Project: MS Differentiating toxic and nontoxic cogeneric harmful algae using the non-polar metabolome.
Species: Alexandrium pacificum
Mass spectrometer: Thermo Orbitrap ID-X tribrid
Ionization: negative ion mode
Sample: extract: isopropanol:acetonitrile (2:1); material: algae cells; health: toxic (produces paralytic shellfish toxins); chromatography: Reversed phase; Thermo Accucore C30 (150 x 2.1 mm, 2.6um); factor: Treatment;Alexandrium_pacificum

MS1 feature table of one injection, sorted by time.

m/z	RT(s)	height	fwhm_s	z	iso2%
886.551	104	1.7e5	4	1	-
457.318	104	1.3e5	11	1	-
513.344	104	1.0e5	11	-	-
539.360	104	9.5e4	17	-	-
573.283	104	1.6e5	8	-	-
425.291	104	1.4e5	34	-	-
439.307	104	1.4e5	9	-	-
369.301	105	5.1e5	9	-	-
339.254	105	3.0e5	11	1	-
421.220	105	1.6e5	5	-	-
446.245	105	1.5e5	7	-	-
697.290	105	1.4e5	8	1	-
381.243	105	1.2e5	6	-	-
703.439	105	1.0e5	4	-	-
318.982	105	9.1e4	16	-	-
577.301	106	4.0e5	7	1	-
666.386	106	2.2e5	4	1	-
250.145	107	1.0e5	5	-	-
370.304	107	1.4e5	8	-	-
311.259	107	1.3e5	7	-	-
258.901	107	1.2e5	4	-	-
691.349	107	1.2e5	11	-	-
351.008	107	9.6e4	20	-	-
308.998	108	1.3e5	59	-	-
429.322	108	9.1e4	14	-	-
200.859	108	3.2e5	4	-	-
495.274	108	1.2e5	7	-	-
358.994	108	1.0e5	64	-	-
170.833	109	1.8e5	5	-	-
172.830	109	9.4e4	5	-	-
623.272	109	9.1e4	7	-	-
481.258	109	1.3e5	7	-	-
168.836	109	1.1e5	5	-	-
385.296	110	2.6e5	14	-	-
608.380	110	1.9e5	6	1	-
383.259	110	1.2e5	5	-	-
379.285	110	1.1e5	6	-	-
537.018	110	9.0e4	36	-	-
424.240	110	8.9e4	4	-	-
506.162	110	1.4e5	4	-	-
